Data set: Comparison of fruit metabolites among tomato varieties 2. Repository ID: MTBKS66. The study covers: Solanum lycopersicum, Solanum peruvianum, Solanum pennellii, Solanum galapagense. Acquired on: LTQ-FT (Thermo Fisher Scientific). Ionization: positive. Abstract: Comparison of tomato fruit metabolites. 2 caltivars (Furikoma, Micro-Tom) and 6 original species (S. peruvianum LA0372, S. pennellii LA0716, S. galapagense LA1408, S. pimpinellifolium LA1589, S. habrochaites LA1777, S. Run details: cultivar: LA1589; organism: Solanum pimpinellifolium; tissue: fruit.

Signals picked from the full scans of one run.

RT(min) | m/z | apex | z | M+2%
34.36 | 253.080 | 7.3e4 | - | -
34.41 | 308.001 | 1.9e4 | - | -
34.44 | 506.162 | 5.1e4 | - | -
34.44 | 607.264 | 2.2e4 | - | -
34.44 | 1125.684 | 1.9e4 | - | -
34.44 | 861.340 | 1.6e4 | - | -
34.44 | 810.880 | 1.2e4 | - | -
34.47 | 861.358 | 8.4e4 | 1 | -
34.47 | 294.112 | 7.9e4 | - | -
34.50 | 758.536 | 9.8e3 | - | -
34.53 | 253.089 | 5.2e4 | - | -
34.53 | 142.097 | 4.6e4 | - | -
34.59 | 540.604 | 1.7e4 | - | -
34.64 | 382.029 | 1.5e4 | - | -
34.64 | 759.544 | 7.9e3 | - | -
34.67 | 266.233 | 8.1e4 | - | -
34.67 | 379.038 | 7.7e4 | - | -
34.67 | 609.291 | 3.7e4 | - | -
34.70 | 810.377 | 1.4e4 | - | -
34.70 | 1125.684 | 1.3e4 | - | -
34.72 | 249.206 | 6.6e4 | 1 | -
34.72 | 476.277 | 4.8e4 | - | -
34.72 | 1120.729 | 1.2e4 | - | -
34.81 | 377.036 | 9.3e3 | - | -
34.84 | 309.998 | 1.9e4 | - | -
34.87 | 267.236 | 1.3e4 | - | -
34.87 | 236.186 | 6.1e3 | - | -
34.87 | 609.309 | 3.9e3 | - | -
34.89 | 377.041 | 8.4e4 | - | -
34.89 | 236.184 | 8.3e4 | - | -
34.89 | 142.098 | 4.1e4 | - | -
34.89 | 239.212 | 1.5e4 | - | -
34.89 | 198.185 | 1.4e4 | - | -
34.89 | 758.586 | 1.2e4 | - | -
34.89 | 1118.687 | 1.2e4 | - | -
34.89 | 1139.609 | 8.1e3 | - | -
34.92 | 379.039 | 7.5e4 | 1 | -
34.92 | 309.998 | 1.9e4 | - | -
34.92 | 235.175 | 6.3e3 | - | -
34.96 | 540.604 | 1.7e4 | - | -
34.96 | 308.001 | 1.6e4 | - | -
34.96 | 540.623 | 7.4e3 | - | -
34.99 | 249.206 | 5.5e4 | - | -
34.99 | 378.039 | 3.9e4 | - | -
35.08 | 1101.661 | 9.2e3 | - | -
35.08 | 143.060 | 8.4e3 | - | -
35.08 | 810.951 | 4.8e3 | - | -
35.10 | 250.209 | 8.7e3 | - | -
35.13 | 379.039 | 8.2e4 | - | -
35.13 | 381.036 | 2.5e4 | - | -
35.13 | 1121.570 | 1.8e4 | - | -
35.16 | 1119.730 | 3.2e4 | - | -
35.16 | 610.295 | 1.7e4 | - | -
35.19 | 1495.770 | 1.4e4 | - | -
35.19 | 780.537 | 1.1e4 | - | -
35.22 | 309.998 | 1.7e4 | - | -
35.25 | 142.097 | 3.2e4 | - | -
35.28 | 812.420 | 1.0e4 | - | -
35.28 | 609.241 | 7.3e3 | - | -
35.28 | 1102.666 | 5.7e3 | - | -
35.31 | 266.230 | 6.5e3 | - | -
35.31 | 249.208 | 5.4e3 | - | -
35.34 | 476.277 | 4.5e4 | - | -
35.34 | 309.998 | 2.0e4 | - | -
35.34 | 782.560 | 1.3e4 | - | -
35.34 | 610.212 | 1.0e4 | - | -
35.34 | 1141.656 | 8.3e3 | - | -
35.34 | 267.236 | 8.1e3 | - | -
35.37 | 379.038 | 8.2e4 | 1 | 29
35.37 | 308.001 | 1.8e4 | - | -
35.37 | 382.029 | 1.8e4 | - | -
35.37 | 810.433 | 1.5e4 | 1 | -
35.37 | 515.276 | 1.2e4 | - | -
35.37 | 378.019 | 6.7e3 | - | -
35.37 | 307.991 | 4.9e3 | - | -
35.40 | 377.042 | 6.8e4 | - | -
35.40 | 810.881 | 1.1e4 | - | -
35.40 | 207.159 | 7.6e3 | - | -
35.40 | 759.590 | 7.4e3 | - | -
35.43 | 758.598 | 5.9e3 | - | -
35.46 | 143.118 | 1.3e4 | - | -
35.49 | 142.097 | 4.1e4 | - | -
35.55 | 540.932 | 5.4e3 | - | -
35.64 | 541.613 | 1.4e4 | - | -
35.64 | 625.359 | 1.3e4 | - | -
35.64 | 781.538 | 6.2e3 | - | -
35.64 | 379.029 | 5.2e3 | - | -
35.67 | 382.029 | 1.6e4 | - | -
35.67 | 607.348 | 1.4e4 | - | -
35.67 | 540.939 | 1.3e4 | - | -
35.70 | 266.233 | 5.4e4 | - | -
35.70 | 381.036 | 2.4e4 | - | -
35.70 | 758.585 | 1.5e4 | - | -
35.70 | 1125.685 | 1.1e4 | - | -
35.73 | 810.397 | 2.6e4 | - | -
35.73 | 143.118 | 9.0e3 | - | -
35.79 | 327.272 | 8.8e3 | - | -
35.82 | 811.384 | 6.4e3 | - | -
35.85 | 469.348 | 1.0e4 | - | -
35.85 | 143.060 | 7.7e3 | - | -
